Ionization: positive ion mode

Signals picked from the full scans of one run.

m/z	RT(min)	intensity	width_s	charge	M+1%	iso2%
399.296	14.98	1.6e1	4	-	-	-
101.968	14.98	1.5e1	4	-	-	-
182.962	14.99	7.0e1	4	-	-	-
144.982	14.99	4.3e1	6	-	-	-
554.563	14.99	4.2e1	5	-	-	-
648.632	14.99	4.2e1	9	-	-	-
604.569	14.99	3.8e1	8	-	-	-
532.480	14.99	3.6e1	3	-	-	-
664.662	14.99	2.6e1	8	-	-	-
663.654	14.99	1.6e1	3	-	-	-
508.475	15.00	5.9e1	11	-	-	-
113.014	15.00	5.6e1	11	-	-	-
566.561	15.00	5.2e1	6	-	-	-
590.562	15.00	3.7e1	8	-	-	-
712.647	15.00	1.3e1	5	-	-	-
337.163	15.01	7.1e1	4	-	-	-
536.504	15.01	5.4e1	7	-	-	-
144.978	15.01	3.9e1	5	-	-	-
660.638	15.01	2.5e1	3	-	-	-
544.473	15.01	2.1e1	6	-	-	-
673.634	15.01	1.3e1	8	-	-	-
520.482	15.02	5.2e1	21	-	-	-
622.618	15.02	4.4e1	3	-	-	-
534.501	15.02	4.1e1	5	-	-	-
537.515	15.02	2.4e1	4	-	-	-
103.953	15.02	1.6e1	5	-	-	-
507.268	15.03	6.6e1	10	-	-	-
496.474	15.03	4.8e1	4	-	-	-
620.591	15.03	4.2e1	3	-	-	-
466.422	15.03	2.8e1	4	-	-	-
478.439	15.03	2.7e1	3	-	-	-
670.626	15.03	1.8e1	4	-	-	-
680.670	15.03	1.6e1	4	-	-	-
634.616	15.04	3.7e1	3	-	-	-
658.615	15.04	2.8e1	5	-	-	-
527.544	15.04	2.1e1	4	-	-	-
456.450	15.04	1.7e1	5	-	-	-
583.606	15.04	1.6e1	5	-	-	-
520.488	15.04	5.6e1	6	-	-	-
538.535	15.04	4.6e1	5	-	-	-
532.483	15.04	4.2e1	4	-	-	-
737.462	15.04	3.2e1	4	-	-	-
165.990	15.04	3.0e1	4	-	-	-
559.366	15.04	2.3e1	4	-	-	-
561.508	15.04	2.2e1	2	-	-	-
614.551	15.04	2.2e1	8	-	-	-
114.016	15.04	1.9e1	5	-	-	-
467.443	15.04	1.2e1	6	-	-	-
574.525	15.05	3.6e1	8	-	-	-
533.418	15.05	3.5e1	5	-	-	-
530.462	15.05	2.7e1	9	-	-	-
730.520	15.05	2.5e1	5	-	-	-
644.605	15.05	2.4e1	7	-	-	-
551.534	15.05	2.3e1	3	-	-	-
713.490	15.05	2.2e1	3	-	-	-
603.565	15.05	2.0e1	6	-	-	-
519.462	15.05	1.6e1	9	-	-	-
282.273	15.06	4.6e1	5	-	-	-
574.534	15.06	3.5e1	5	-	-	-
610.627	15.06	3.3e1	4	-	-	-
484.475	15.06	2.9e1	9	-	-	-
513.510	15.06	2.0e1	4	-	-	-
686.650	15.06	1.8e1	4	-	-	-
666.687	15.06	1.8e1	4	-	-	-
564.542	15.07	5.2e1	4	-	-	-
646.610	15.07	3.4e1	5	-	-	-
554.427	15.07	2.1e1	4	-	-	-
508.278	15.07	1.9e1	4	-	-	-
499.509	15.07	1.5e1	9	-	-	-
167.986	15.07	1.5e1	4	-	-	-
538.521	15.08	6.1e1	5	1	42	-
223.985	15.08	5.7e1	12	-	-	-
540.536	15.08	4.5e1	9	-	-	-
512.506	15.08	3.5e1	5	-	-	-
619.579	15.08	2.9e1	5	-	-	-
453.775	15.08	2.4e1	8	-	-	-
496.246	15.08	1.2e1	3	-	-	-
662.640	15.09	3.0e1	4	-	-	-
649.642	15.09	2.0e1	3	-	-	-
634.614	15.09	4.5e1	3	-	-	-
604.566	15.09	4.3e1	7	-	-	-
526.519	15.09	3.9e1	4	-	-	-
581.580	15.09	2.6e1	7	-	-	-
137.963	15.09	1.8e1	7	-	-	-
185.986	15.09	1.7e1	7	-	-	-
114.013	15.10	2.6e1	12	-	-	-
611.636	15.10	2.0e1	6	-	-	-
101.961	15.10	2.0e1	8	-	-	-
154.965	15.10	1.7e1	3	-	-	-
601.541	15.10	1.7e1	5	-	-	-
140.991	15.11	7.7e1	15	-	-	-
564.535	15.11	5.7e1	4	1	56	-
582.580	15.11	4.6e1	5	-	-	-
110.017	15.11	3.7e1	32	-	-	-
597.612	15.11	2.2e1	8	-	-	-
688.666	15.11	2.1e1	6	-	-	-
485.486	15.11	1.7e1	4	-	-	-
645.621	15.11	1.5e1	4	-	-	-
479.439	15.11	1.5e1	5	-	-	-
698.645	15.11	1.5e1	4	-	-	-
144.981	15.12	5.4e1	7	-	-	-
576.534	15.12	4.9e1	6	-	-	-
579.557	15.12	3.6e1	9	-	-	-
664.665	15.12	2.9e1	5	-	-	-
509.477	15.12	2.8e1	3	-	-	-
468.450	15.12	2.8e1	2	-	-	-
629.570	15.12	1.3e1	6	-	-	-
186.978	15.13	5.7e1	34	-	-	-
594.588	15.13	5.6e1	14	-	-	-
620.601	15.13	5.3e1	10	-	-	-
976.565	15.13	4.4e1	10	-	-	-
623.617	15.13	2.6e1	18	-	-	-
589.535	15.13	2.4e1	3	-	-	-
497.485	15.13	2.4e1	5	-	-	-
592.578	15.14	5.1e1	6	-	-	-
482.468	15.14	3.8e1	11	-	-	-
100.957	15.14	2.8e1	9	-	-	-
676.664	15.14	2.5e1	4	-	-	-
647.630	15.14	2.2e1	6	-	-	-
637.635	15.14	2.2e1	4	-	-	-
532.480	15.15	4.8e1	6	-	-	-
616.575	15.15	3.4e1	9	-	-	-
492.450	15.15	3.4e1	5	-	-	-
586.518	15.15	2.8e1	10	-	-	-
773.532	15.15	1.8e1	9	-	-	-
156.992	15.15	1.8e1	8	-	-	-
679.683	15.15	1.5e1	3	-	-	-
566.553	15.15	5.7e1	8	-	-	-
576.543	15.15	5.5e1	6	1	46	-
115.964	15.15	5.0e1	40	-	-	-
560.511	15.15	4.9e1	7	-	-	-
537.507	15.15	2.8e1	3	-	-	-
541.537	15.15	2.0e1	3	-	-	-
143.069	15.15	2.0e1	6	-	-	-
490.442	15.15	1.7e1	9	-	-	-
545.474	15.15	1.5e1	6	-	-	-
496.475	15.16	5.9e1	4	-	-	-
546.493	15.16	4.8e1	10	-	-	-
142.987	15.16	4.2e1	22	-	-	-
635.626	15.16	3.6e1	12	-	-	-
702.674	15.16	2.2e1	12	-	-	-
117.956	15.16	2.1e1	6	-	-	-
528.544	15.16	2.0e1	6	-	-	-
673.640	15.16	1.4e1	5	-	-	-
538.530	15.17	7.3e1	3	-	-	-
526.525	15.17	5.5e1	4	-	-	-
567.573	15.17	2.9e1	5	-	-	-
224.988	15.17	1.8e1	7	-	-	-
559.493	15.17	1.6e1	4	-	-	-
508.484	15.18	6.6e1	17	1	45	-
223.987	15.18	4.9e1	11	-	-	-
638.635	15.18	3.7e1	7	-	-	-
642.590	15.18	3.0e1	5	-	-	-
656.603	15.18	2.4e1	5	-	-	-
659.619	15.18	1.6e1	5	-	-	-
144.984	15.19	6.1e1	6	-	-	-
620.604	15.19	4.7e1	2	-	-	-
588.534	15.19	4.7e1	3	-	-	-
512.518	15.19	4.7e1	5	-	-	-
245.877	15.19	4.5e1	3	-	-	-
646.625	15.19	3.7e1	16	-	-	-
600.544	15.19	3.0e1	6	-	-	-
605.580	15.19	2.8e1	8	-	-	-
505.258	15.19	2.3e1	4	-	-	-
466.446	15.19	1.8e1	4	-	-	-
554.553	15.20	5.2e1	5	-	-	-
520.481	15.20	7.2e1	16	-	-	-
562.528	15.20	6.5e1	14	-	-	-
610.619	15.20	5.8e1	10	-	-	-
618.593	15.20	4.9e1	5	-	-	-
558.496	15.20	3.1e1	5	-	-	-
688.667	15.20	2.7e1	4	-	-	-
671.623	15.20	1.3e1	4	-	-	-
580.575	15.21	7.3e1	8	-	-	-
975.555	15.21	5.5e1	4	-	-	-
471.327	15.21	4.6e1	5	-	-	-
678.664	15.21	3.6e1	5	-	-	-
549.508	15.21	3.5e1	9	-	-	-
511.497	15.21	3.0e1	4	-	-	-
621.615	15.21	2.9e1	7	-	-	-
595.600	15.21	2.9e1	2	-	-	-
700.659	15.21	2.6e1	6	-	-	-
472.480	15.21	1.5e1	8	-	-	-
560.514	15.22	5.2e1	5	-	-	-
618.584	15.22	5.0e1	3	-	-	-
515.350	15.22	4.1e1	5	-	-	-
544.481	15.22	2.9e1	5	-	-	-
690.673	15.22	2.6e1	8	-	-	-
504.446	15.22	2.4e1	6	-	-	-
645.602	15.22	2.3e1	7	-	-	-
145.954	15.23	6.4e1	41	-	-	-
606.594	15.23	5.6e1	7	-	-	-
546.504	15.23	5.4e1	6	-	-	-
582.597	15.23	4.3e1	6	-	-	-
101.008	15.23	3.9e1	22	-	-	-
624.625	15.23	3.8e1	3	-	-	-
642.581	15.23	3.0e1	4	-	-	-
706.700	15.23	2.4e1	8	-	-	-
143.063	15.23	2.3e1	3	-	-	-
597.601	15.23	2.0e1	3	-	-	-
513.518	15.23	1.8e1	4	-	-	-
369.291	15.24	6.1e1	5	-	-	-
608.608	15.24	5.7e1	17	-	-	-
662.639	15.24	4.7e1	7	-	-	-
146.979	15.24	3.2e1	14	-	-	-
555.555	15.24	3.0e1	4	-	-	-
117.963	15.24	2.4e1	13	-	-	-
688.657	15.24	2.3e1	3	-	-	-
660.637	15.25	4.1e1	13	-	-	-
644.604	15.25	3.5e1	11	-	-	-
509.474	15.25	2.5e1	3	-	-	-
485.497	15.25	2.1e1	4	-	-	-
495.463	15.25	1.9e1	5	-	-	-
156.988	15.25	1.7e1	5	-	-	-
486.495	15.25	1.7e1	3	-	-	-
456.446	15.25	1.6e1	4	-	-	-
534.498	15.26	7.7e1	10	-	-	-
524.511	15.26	7.4e1	24	-	-	-
622.608	15.26	5.9e1	7	-	-	-
526.528	15.26	5.3e1	9	1	41	-
165.987	15.26	3.7e1	6	-	-	-
480.448	15.26	3.5e1	7	-	-	-
579.554	15.26	3.1e1	5	-	-	-
266.114	15.26	1.7e1	2	-	-	-
186.981	15.26	5.6e1	6	-	-	-
138.976	15.26	5.0e1	28	-	-	-
632.598	15.26	4.9e1	4	-	-	-
572.512	15.26	3.7e1	9	-	-	-
567.554	15.26	3.4e1	5	-	-	-
595.589	15.26	3.1e1	3	-	-	-
676.673	15.26	3.1e1	3	-	-	-
143.066	15.26	2.7e1	7	-	-	-
583.593	15.26	2.6e1	8	-	-	-
698.656	15.26	1.5e1	6	-	-	-
185.982	15.26	1.2e1	5	-	-	-
100.010	15.27	7.9e1	32	-	-	-
496.480	15.27	6.6e1	12	-	-	-
508.478	15.27	6.1e1	8	-	-	-
506.467	15.27	5.3e1	16	-	-	-
610.606	15.27	4.4e1	12	-	-	-
648.638	15.27	4.2e1	4	-	-	-
561.515	15.27	3.6e1	8	-	-	-
586.533	15.27	3.6e1	5	-	-	-
563.524	15.27	3.5e1	7	-	-	-
542.557	15.27	2.7e1	7	-	-	-
714.664	15.27	2.0e1	6	-	-	-
588.544	15.28	4.3e1	7	-	-	-
589.554	15.28	3.0e1	5	-	-	-
619.598	15.28	2.9e1	8	-	-	-
635.619	15.28	2.5e1	3	-	-	-
625.631	15.28	2.4e1	4	-	-	-
440.406	15.28	1.4e1	8	-	-	-
620.608	15.29	6.3e1	9	-	-	-
604.574	15.29	5.6e1	10	-	-	-
614.561	15.29	4.4e1	5	-	-	-
628.560	15.29	3.7e1	3	-	-	-
484.482	15.29	3.6e1	5	-	-	-
535.497	15.29	3.4e1	8	-	-	-
581.574	15.29	3.1e1	4	-	-	-
651.659	15.29	2.9e1	5	-	-	-
626.652	15.29	2.5e1	6	-	-	-
478.432	15.29	2.2e1	11	-	-	-
471.316	15.30	5.8e1	6	-	-	-
674.648	15.30	3.3e1	4	-	-	-
673.632	15.30	2.3e1	7	-	-	-
101.963	15.30	2.2e1	15	-	-	-
490.424	15.30	1.9e1	7	-	-	-
493.451	15.30	1.8e1	7	-	-	-
167.984	15.30	1.6e1	4	-	-	-
973.539	15.31	2.7e1	4	-	-	-
583.584	15.31	2.2e1	6	-	-	-
716.694	15.31	1.8e1	8	-	-	-
510.490	15.31	7.5e1	24	-	-	-
568.571	15.31	5.7e1	12	-	-	-
636.634	15.31	5.5e1	18	-	-	-
663.638	15.31	2.4e1	4	-	-	-
679.675	15.31	2.2e1	4	-	-	-
483.469	15.31	1.6e1	5	-	-	-
145.957	15.32	5.4e1	4	-	-	-
649.638	15.32	3.6e1	10	-	-	-
125.971	15.32	1.5e1	3	-	-	-
552.534	15.33	7.4e1	5	-	-	-
520.486	15.33	5.9e1	8	-	-	-
829.505	15.33	4.6e1	5	-	-	-
561.131	15.33	4.3e1	3	-	-	-
480.448	15.33	4.3e1	16	-	-	-
518.469	15.33	3.8e1	7	-	-	-
511.503	15.33	2.9e1	12	-	-	-
700.654	15.33	2.6e1	6	-	-	-
504.460	15.33	2.5e1	3	-	-	-
507.470	15.33	2.3e1	9	-	-	-
114.015	15.33	1.9e1	4	-	-	-
618.586	15.34	6.2e1	4	-	-	-
560.134	15.34	5.1e1	3	-	-	-
563.537	15.34	3.4e1	6	-	-	-
605.569	15.34	3.3e1	4	-	-	-
601.545	15.34	2.4e1	3	-	-	-
569.578	15.34	2.1e1	4	-	-	-
559.382	15.34	1.7e1	4	-	-	-
632.604	15.35	5.2e1	6	-	-	-
117.959	15.35	2.5e1	7	-	-	-
599.402	15.35	2.0e1	4	-	-	-
646.618	15.36	5.4e1	10	-	-	-
551.531	15.36	4.6e1	10	-	-	-
498.500	15.36	4.5e1	16	-	-	-
614.552	15.36	3.5e1	8	-	-	-
453.778	15.36	2.3e1	3	-	-	-
516.450	15.36	2.0e1	3	-	-	-
671.643	15.36	1.7e1	4	-	-	-
507.262	15.36	1.7e1	6	-	-	-
713.658	15.36	1.4e1	4	-	-	-
594.589	15.37	6.7e1	7	-	-	-
610.620	15.37	5.0e1	4	-	-	-
609.606	15.37	3.5e1	4	-	-	-
100.955	15.37	2.5e1	7	-	-	-
478.442	15.37	2.4e1	5	-	-	-
144.981	15.37	6.4e1	9	-	-	-
101.506	15.37	4.5e1	30	-	-	-
499.504	15.37	2.5e1	8	-	-	-
765.467	15.37	2.1e1	4	-	-	-
427.295	15.38	6.2e1	10	-	-	-
223.985	15.38	5.4e1	7	-	-	-
661.633	15.38	2.8e1	6	-	-	-
657.586	15.38	1.6e1	6	-	-	-
505.440	15.38	1.5e1	5	-	-	-
534.493	15.39	6.5e1	9	-	-	-
634.624	15.39	6.4e1	6	-	-	-
523.501	15.39	5.0e1	14	-	-	-
558.500	15.39	4.3e1	13	-	-	-
226.950	15.39	2.6e1	6	-	-	-
684.624	15.39	2.1e1	4	-	-	-
580.567	15.40	7.8e1	9	-	-	-
568.563	15.40	6.1e1	8	-	-	-
541.535	15.40	3.2e1	10	-	-	-
619.586	15.40	2.9e1	7	-	-	-
497.478	15.40	2.4e1	6	-	-	-
683.618	15.40	1.2e1	10	-	-	-
142.992	15.41	3.7e1	7	-	-	-
245.878	15.41	2.3e1	3	-	-	-
663.650	15.41	2.3e1	6	-	-	-
341.266	15.41	1.4e1	7	-	-	-
510.496	15.42	7.8e1	9	-	-	-
574.528	15.42	6.6e1	17	1	48	-
591.567	15.42	3.8e1	11	-	-	-
530.462	15.42	3.3e1	4	-	-	-
518.461	15.42	3.1e1	6	-	-	-
559.499	15.42	2.6e1	11	-	-	-
146.980	15.42	2.6e1	3	-	-	-
103.956	15.42	2.3e1	23	-	-	-
716.705	15.42	2.0e1	4	-	-	-
728.704	15.42	1.5e1	6	-	-	-
622.617	15.42	6.7e1	12	-	-	-
508.477	15.42	6.2e1	6	-	-	-
526.520	15.42	6.0e1	4	-	-	-
634.609	15.42	6.0e1	3	-	-	-
498.491	15.42	4.8e1	9	-	-	-
157.078	15.42	4.6e1	4	-	-	-
561.505	15.42	3.9e1	9	-	-	-
575.524	15.42	3.8e1	7	-	-	-
688.657	15.42	3.5e1	14	-	-	-
698.643	15.42	2.2e1	4	-	-	-
540.545	15.43	7.4e1	5	-	-	-
600.534	15.43	4.3e1	10	-	-	-
532.468	15.43	3.9e1	5	-	-	-
673.639	15.43	2.4e1	7	-	-	-
495.471	15.43	2.2e1	6	-	-	-
507.463	15.43	2.1e1	4	-	-	-
481.464	15.43	1.6e1	3	-	-	-
124.962	15.43	1.3e1	5	-	-	-
136.018	15.43	1.3e1	8	-	-	-
606.592	15.44	6.9e1	5	-	-	-
633.610	15.44	3.4e1	9	-	-	-
623.631	15.44	3.3e1	6	-	-	-
647.624	15.44	2.7e1	3	-	-	-
628.571	15.45	3.4e1	7	-	-	-
665.681	15.45	2.5e1	5	-	-	-
442.442	15.45	1.7e1	4	-	-	-
560.506	15.46	6.8e1	11	-	-	-
546.499	15.46	5.9e1	14	-	-	-
616.568	15.46	5.8e1	23	-	-	-
567.563	15.46	4.6e1	5	-	-	-
603.563	15.46	2.9e1	7	-	-	-
542.536	15.46	2.8e1	5	-	-	-
663.462	15.46	2.1e1	5	-	-	-
117.955	15.46	1.6e1	4	-	-	-
594.590	15.47	7.6e1	4	-	-	-
606.583	15.47	7.3e1	11	-	-	-
506.466	15.47	4.8e1	13	-	-	-
482.458	15.47	4.3e1	10	-	-	-
499.503	15.47	2.0e1	6	-	-	-
588.538	15.48	6.7e1	9	-	-	-
494.469	15.48	5.3e1	14	-	-	-
577.542	15.48	4.5e1	13	-	-	-
686.651	15.48	3.2e1	5	-	-	-
601.549	15.48	2.8e1	3	-	-	-
478.433	15.48	2.3e1	3	-	-	-
706.712	15.48	2.1e1	6	-	-	-
696.630	15.48	2.0e1	6	-	-	-
113.960	15.48	1.6e1	3	-	-	-
182.960	15.48	6.2e1	18	-	-	-
